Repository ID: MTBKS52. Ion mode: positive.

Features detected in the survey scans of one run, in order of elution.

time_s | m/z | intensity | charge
988 | 140.992 | 1.6e1 | -
988 | 605.883 | 1.5e1 | -
988 | 143.063 | 1.3e1 | -
988 | 509.483 | 2.8e1 | -
989 | 510.493 | 6.9e1 | -
989 | 638.650 | 6.8e1 | -
989 | 649.627 | 6.1e1 | -
989 | 712.667 | 3.1e1 | -
989 | 669.609 | 3.1e1 | -
989 | 456.441 | 1.5e1 | -
989 | 593.569 | 6.5e1 | -
989 | 633.603 | 6.2e1 | -
989 | 629.558 | 4.2e1 | -
989 | 487.361 | 2.9e1 | -
989 | 685.422 | 2.4e1 | -
989 | 434.360 | 2.3e1 | -
989 | 505.448 | 2.1e1 | -
989 | 776.726 | 1.2e1 | -
990 | 591.565 | 7.0e1 | -
990 | 549.510 | 4.9e1 | -
990 | 587.528 | 3.6e1 | -
990 | 746.727 | 2.6e1 | -
990 | 502.433 | 1.9e1 | -
990 | 773.801 | 1.5e1 | -
990 | 456.458 | 1.4e1 | -
990 | 656.600 | 5.1e1 | -
990 | 573.511 | 2.8e1 | -
990 | 748.721 | 2.8e1 | -
990 | 709.689 | 2.4e1 | -
990 | 468.449 | 2.2e1 | -
990 | 385.286 | 1.9e1 | -
990 | 429.312 | 1.8e1 | -
991 | 397.321 | 7.4e1 | -
991 | 609.599 | 6.5e1 | -
991 | 560.514 | 6.5e1 | -
991 | 686.643 | 5.7e1 | -
991 | 675.642 | 3.7e1 | -
991 | 511.499 | 3.6e1 | -
991 | 611.638 | 3.2e1 | -
991 | 595.585 | 7.6e1 | -
991 | 680.670 | 6.3e1 | -
991 | 700.648 | 5.8e1 | -
991 | 645.598 | 5.2e1 | -
991 | 659.630 | 4.9e1 | -
991 | 661.638 | 4.6e1 | -
991 | 706.698 | 4.0e1 | -
991 | 147.937 | 2.4e1 | -
991 | 136.022 | 1.7e1 | -
991 | 304.968 | 1.6e1 | -
992 | 664.667 | 6.6e1 | -
992 | 496.479 | 4.3e1 | -
992 | 639.641 | 4.1e1 | -
992 | 640.576 | 3.9e1 | -
992 | 527.536 | 2.7e1 | -
992 | 663.637 | 5.5e1 | -
992 | 413.271 | 5.1e1 | -
992 | 575.527 | 4.7e1 | -
992 | 661.482 | 4.5e1 | -
992 | 399.294 | 3.4e1 | -
992 | 533.485 | 3.3e1 | -
992 | 671.615 | 3.2e1 | -
992 | 469.929 | 2.9e1 | -
992 | 170.095 | 1.8e1 | -
992 | 537.901 | 1.8e1 | -
993 | 146.980 | 4.3e1 | -
993 | 680.692 | 3.8e1 | -
993 | 561.505 | 3.7e1 | -
993 | 587.519 | 3.3e1 | -
993 | 559.496 | 3.1e1 | -
993 | 518.464 | 2.9e1 | -
993 | 513.522 | 2.4e1 | -
993 | 579.566 | 6.1e1 | -
993 | 600.543 | 6.0e1 | -
993 | 670.625 | 4.6e1 | -
993 | 528.538 | 3.2e1 | -
993 | 634.869 | 3.2e1 | -
993 | 313.237 | 2.4e1 | -
993 | 492.459 | 2.4e1 | -
993 | 471.328 | 2.1e1 | -
993 | 763.499 | 1.4e1 | -
994 | 520.486 | 4.6e1 | -
994 | 498.498 | 4.4e1 | -
994 | 129.989 | 3.8e1 | -
994 | 487.368 | 3.5e1 | -
994 | 718.718 | 3.2e1 | -
994 | 369.295 | 1.9e1 | -
994 | 472.484 | 1.6e1 | -
994 | 607.593 | 7.8e1 | -
994 | 688.667 | 5.8e1 | -
994 | 654.628 | 5.0e1 | -
994 | 601.544 | 4.9e1 | -
994 | 583.602 | 4.8e1 | -
994 | 673.630 | 4.2e1 | -
994 | 677.668 | 4.0e1 | -
994 | 687.641 | 3.2e1 | -
994 | 714.661 | 2.9e1 | -
994 | 514.527 | 2.5e1 | -
994 | 102.087 | 2.4e1 | -
994 | 197.975 | 1.6e1 | -
995 | 593.577 | 7.5e1 | -
995 | 556.550 | 4.5e1 | -
995 | 611.174 | 3.0e1 | -
995 | 720.723 | 2.4e1 | -
995 | 754.709 | 2.2e1 | -
995 | 667.561 | 1.6e1 | -
995 | 430.914 | 7.6e1 | -
995 | 623.618 | 7.5e1 | -
995 | 643.574 | 4.8e1 | -
995 | 657.602 | 4.2e1 | -
995 | 523.494 | 3.8e1 | -
995 | 655.584 | 3.1e1 | -
995 | 766.716 | 2.0e1 | -
996 | 536.509 | 7.0e1 | -
996 | 672.642 | 6.0e1 | -
996 | 522.500 | 5.7e1 | -
996 | 663.657 | 5.3e1 | -
996 | 572.512 | 5.2e1 | -
996 | 115.084 | 4.3e1 | -
996 | 706.705 | 3.9e1 | -
996 | 547.486 | 3.8e1 | -
996 | 612.185 | 3.5e1 | -
996 | 673.877 | 2.0e1 | -
996 | 674.657 | 7.1e1 | -
996 | 508.473 | 4.1e1 | -
996 | 469.919 | 4.1e1 | -
996 | 171.144 | 1.2e1 | -
997 | 686.633 | 5.8e1 | -
997 | 744.697 | 3.2e1 | -
997 | 186.151 | 1.9e1 | -
997 | 567.560 | 7.0e1 | -
997 | 614.554 | 6.7e1 | -
997 | 575.517 | 4.5e1 | -
997 | 684.639 | 4.5e1 | -
997 | 525.508 | 4.5e1 | -
998 | 630.595 | 7.4e1 | -
998 | 607.584 | 6.9e1 | -
998 | 676.663 | 6.8e1 | -
998 | 647.621 | 6.7e1 | -
998 | 635.617 | 6.7e1 | -
998 | 690.682 | 5.9e1 | -
998 | 685.631 | 3.2e1 | -
998 | 500.515 | 2.5e1 | -
998 | 513.518 | 2.4e1 | -
998 | 102.128 | 1.9e1 | -
998 | 369.285 | 1.6e1 | -
999 | 485.369 | 5.5e1 | -
999 | 688.659 | 5.1e1 | -
999 | 597.495 | 2.2e1 | -
999 | 283.228 | 1.2e1 | -
1000 | 658.617 | 7.3e1 | -
1000 | 595.587 | 7.0e1 | -
1000 | 619.587 | 6.6e1 | -
1000 | 652.648 | 6.4e1 | -
1000 | 586.528 | 4.8e1 | -
1000 | 742.690 | 1.9e1 | -
1000 | 707.729 | 1.6e1 | -
1000 | 170.096 | 1.6e1 | -
1000 | 445.342 | 1.4e1 | -
1000 | 429.241 | 6.1e1 | -
1000 | 629.569 | 4.3e1 | -
1000 | 728.699 | 3.3e1 | -
1000 | 338.339 | 3.2e1 | -
1000 | 727.677 | 2.6e1 | -
1000 | 541.540 | 2.5e1 | -
1001 | 621.603 | 7.1e1 | -
1001 | 702.683 | 5.7e1 | -
1001 | 436.348 | 5.2e1 | -
1001 | 498.902 | 4.5e1 | -
1001 | 146.983 | 4.2e1 | -
1001 | 670.634 | 4.0e1 | -
1001 | 279.157 | 4.8e1 | -
1001 | 569.582 | 4.6e1 | -
1001 | 684.627 | 4.1e1 | -
1001 | 497.484 | 2.5e1 | -
1001 | 762.724 | 1.8e1 | -
1001 | 557.584 | 1.7e1 | -
1001 | 870.778 | 1.6e1 | -
1002 | 631.587 | 6.3e1 | -
1002 | 783.577 | 6.2e1 | -
1002 | 560.509 | 5.8e1 | -
1002 | 551.524 | 5.5e1 | -
1002 | 704.691 | 5.4e1 | -
1002 | 586.538 | 4.6e1 | -
1002 | 671.615 | 4.1e1 | -
1002 | 566.883 | 3.9e1 | -
1002 | 514.530 | 3.2e1 | -
1002 | 703.703 | 3.2e1 | -
1002 | 522.503 | 6.9e1 | -
1002 | 540.536 | 6.8e1 | -
1002 | 678.669 | 6.1e1 | -
1002 | 371.309 | 5.5e1 | -
1002 | 666.662 | 5.1e1 | -
1002 | 558.491 | 4.7e1 | -
1002 | 443.332 | 3.9e1 | -
1002 | 679.659 | 3.5e1 | -
1002 | 136.023 | 1.9e1 | -
1002 | 170.092 | 1.4e1 | -
1003 | 664.654 | 6.7e1 | -
1003 | 628.577 | 5.3e1 | -
1003 | 589.535 | 5.2e1 | -
1003 | 546.492 | 5.2e1 | -
1003 | 659.618 | 5.2e1 | -
1003 | 584.609 | 3.6e1 | -
1003 | 478.427 | 1.6e1 | -
1003 | 464.411 | 1.6e1 | -
1003 | 605.571 | 6.7e1 | -
1003 | 510.502 | 5.6e1 | -
1003 | 494.459 | 4.7e1 | -
1003 | 487.358 | 3.7e1 | -
1003 | 519.464 | 2.4e1 | -
1003 | 507.450 | 2.4e1 | -
1004 | 603.560 | 5.9e1 | -
1004 | 692.699 | 4.9e1 | -
1004 | 657.593 | 4.9e1 | -
1004 | 575.524 | 4.8e1 | -
1004 | 587.519 | 4.6e1 | -
1004 | 561.511 | 4.4e1 | -
1004 | 496.487 | 4.3e1 | -
1004 | 338.345 | 3.2e1 | -
1004 | 770.837 | 2.5e1 | -
1004 | 422.342 | 2.3e1 | -
1004 | 489.419 | 1.4e1 | -
1004 | 526.529 | 7.7e1 | -
1004 | 649.639 | 6.8e1 | -
1004 | 704.685 | 5.9e1 | -
1004 | 643.590 | 4.6e1 | -
1004 | 498.506 | 3.9e1 | -
1004 | 698.653 | 3.3e1 | -
1004 | 470.472 | 2.7e1 | -
1005 | 609.604 | 7.0e1 | -
1005 | 614.562 | 4.5e1 | -
1005 | 583.589 | 4.3e1 | -
1005 | 597.616 | 3.7e1 | -
1005 | 494.467 | 3.6e1 | -
1005 | 702.856 | 3.1e1 | -
1005 | 579.563 | 6.8e1 | -
1005 | 539.523 | 4.5e1 | -
1005 | 691.683 | 4.2e1 | -
1005 | 569.571 | 4.2e1 | -
1005 | 482.459 | 3.5e1 | -
1005 | 689.664 | 3.4e1 | -
1005 | 545.468 | 2.7e1 | -
1005 | 711.633 | 2.2e1 | -
1005 | 575.425 | 2.0e1 | -
1006 | 560.509 | 6.4e1 | -
1006 | 567.555 | 6.3e1 | -
1006 | 570.576 | 5.3e1 | -
1006 | 716.695 | 4.2e1 | -
1006 | 584.597 | 4.0e1 | -
1006 | 598.519 | 3.7e1 | -
1006 | 452.404 | 2.0e1 | -
1006 | 304.972 | 1.6e1 | -
1006 | 473.350 | 1.6e1 | -
1006 | 476.427 | 1.4e1 | -
1006 | 581.575 | 7.0e1 | -
1006 | 510.494 | 5.8e1 | -
1006 | 508.482 | 4.9e1 | -
1006 | 504.452 | 2.9e1 | -
1006 | 472.475 | 1.8e1 | -
1007 | 623.617 | 6.1e1 | -
1007 | 577.547 | 5.9e1 | -
1007 | 702.679 | 5.7e1 | -
1007 | 673.627 | 5.2e1 | -
1007 | 506.465 | 4.2e1 | -
1007 | 694.696 | 4.1e1 | -
1007 | 687.641 | 4.1e1 | -
1007 | 537.910 | 2.5e1 | -
1007 | 530.833 | 2.2e1 | -
1007 | 595.588 | 6.5e1 | -
1007 | 566.888 | 3.5e1 | -
1007 | 102.086 | 2.7e1 | -
1007 | 838.826 | 1.9e1 | -
1007 | 796.777 | 1.7e1 | -
1008 | 546.499 | 6.0e1 | -
1008 | 542.557 | 3.0e1 | -
1008 | 742.708 | 2.9e1 | -
1008 | 217.105 | 1.6e1 | -
1008 | 619.588 | 7.1e1 | -
1008 | 666.667 | 6.6e1 | -
1008 | 690.689 | 5.9e1 | -
1008 | 631.587 | 5.7e1 | -
1008 | 551.533 | 5.7e1 | -
1008 | 415.274 | 2.8e1 | -
1008 | 341.271 | 2.0e1 | -
1008 | 444.330 | 2.0e1 | -
1008 | 149.930 | 1.8e1 | -
1009 | 661.637 | 5.7e1 | -
1009 | 146.983 | 3.4e1 | -
1009 | 715.662 | 2.3e1 | -
1009 | 537.897 | 2.1e1 | -
1009 | 673.886 | 1.6e1 | -
1009 | 651.643 | 6.1e1 | -
1009 | 617.575 | 5.5e1 | -
1009 | 549.510 | 5.0e1 | -
1009 | 547.492 | 3.8e1 | -
1009 | 544.477 | 3.8e1 | -
1009 | 528.549 | 3.5e1 | -
1009 | 480.443 | 3.0e1 | -
1010 | 567.569 | 5.6e1 | -
1010 | 655.582 | 4.1e1 | -
1010 | 487.371 | 3.6e1 | -
1010 | 492.436 | 3.1e1 | -
1010 | 478.440 | 2.4e1 | -
1010 | 553.554 | 5.6e1 | -
1010 | 700.654 | 4.8e1 | -
1010 | 670.619 | 4.6e1 | -
1010 | 541.553 | 3.0e1 | -
1010 | 613.527 | 2.8e1 | -
1010 | 517.436 | 2.1e1 | -
1010 | 727.695 | 2.0e1 | -
1010 | 488.390 | 1.8e1 | -
1011 | 649.640 | 6.2e1 | -
1011 | 561.505 | 4.2e1 | -
1011 | 587.514 | 4.1e1 | -
1011 | 570.583 | 3.8e1 | -
1011 | 483.463 | 2.3e1 | -
1011 | 454.441 | 1.7e1 | -
1011 | 663.640 | 6.0e1 | -
1011 | 614.552 | 5.9e1 | -
1011 | 575.514 | 5.0e1 | -
1011 | 675.646 | 4.7e1 | -
1011 | 421.324 | 2.3e1 | -
1011 | 584.482 | 2.3e1 | -
1011 | 397.317 | 2.0e1 | -
1011 | 739.685 | 1.9e1 | -
1011 | 111.021 | 1.7e1 | -
1011 | 304.976 | 1.6e1 | -
1012 | 553.540 | 6.2e1 | -
1012 | 706.689 | 6.0e1 | -
1012 | 537.163 | 5.9e1 | -
1012 | 661.627 | 5.8e1 | -
1012 | 699.635 | 4.9e1 | -
1012 | 626.549 | 4.0e1 | -
1012 | 494.472 | 3.9e1 | -
1012 | 509.480 | 2.6e1 | -
1012 | 149.935 | 1.8e1 | -
1012 | 534.487 | 6.8e1 | -
1012 | 605.576 | 6.5e1 | -
1012 | 629.575 | 5.2e1 | -
1012 | 498.503 | 4.2e1 | -
1012 | 541.109 | 4.2e1 | -
1012 | 559.492 | 3.7e1 | -
1012 | 726.680 | 3.6e1 | -
1012 | 550.175 | 2.3e1 | -
1012 | 449.365 | 2.1e1 | -
1013 | 603.552 | 7.4e1 | -
1013 | 623.623 | 6.4e1 | -
1013 | 688.667 | 6.1e1 | -
1013 | 539.524 | 5.7e1 | -
1013 | 686.638 | 5.4e1 | -
1013 | 496.476 | 4.7e1 | -
1013 | 695.624 | 3.5e1 | -
1013 | 537.912 | 2.3e1 | -
1013 | 128.952 | 1.6e1 | -
1013 | 436.368 | 1.4e1 | -
1013 | 677.661 | 6.0e1 | -
1013 | 687.632 | 5.4e1 | -
1013 | 537.519 | 4.9e1 | -
1013 | 671.615 | 4.6e1 | -
1013 | 572.523 | 4.2e1 | -
1013 | 566.891 | 3.9e1 | -
1013 | 542.551 | 3.4e1 | -
1013 | 486.497 | 2.6e1 | -
1013 | 480.435 | 2.6e1 | -
1013 | 471.331 | 2.3e1 | -
1013 | 392.287 | 1.7e1 | -
1014 | 638.648 | 7.4e1 | -
1014 | 656.597 | 6.3e1 | -
1014 | 614.558 | 6.2e1 | -
1014 | 645.596 | 5.9e1 | -
1014 | 704.684 | 4.9e1 | -
1014 | 498.900 | 4.4e1 | -
1014 | 511.498 | 3.1e1 | -
1014 | 756.733 | 2.0e1 | -
1014 | 577.534 | 5.9e1 | -
1014 | 487.357 | 4.2e1 | -
1014 | 545.472 | 3.6e1 | -
1014 | 742.718 | 2.8e1 | -
1014 | 725.660 | 2.5e1 | -
1014 | 796.770 | 1.9e1 | -
1014 | 788.797 | 1.5e1 | -
1014 | 447.903 | 1.3e1 | -
1015 | 526.525 | 7.3e1 | -
1015 | 565.542 | 6.3e1 | -
1015 | 668.631 | 5.2e1 | -
1015 | 736.684 | 2.5e1 | -
1015 | 540.542 | 7.3e1 | -
1015 | 567.556 | 6.8e1 | -
1015 | 617.578 | 6.5e1 | -
1015 | 651.646 | 5.3e1 | -
1015 | 514.514 | 3.4e1 | -
1015 | 634.870 | 3.4e1 | -
1015 | 492.449 | 3.3e1 | -
1015 | 513.516 | 3.1e1 | -
1015 | 770.853 | 2.7e1 | -
1016 | 649.634 | 5.8e1 | -
1016 | 703.679 | 3.5e1 | -
1016 | 555.563 | 3.4e1 | -
1016 | 685.456 | 3.0e1 | -
1016 | 543.444 | 2.5e1 | -
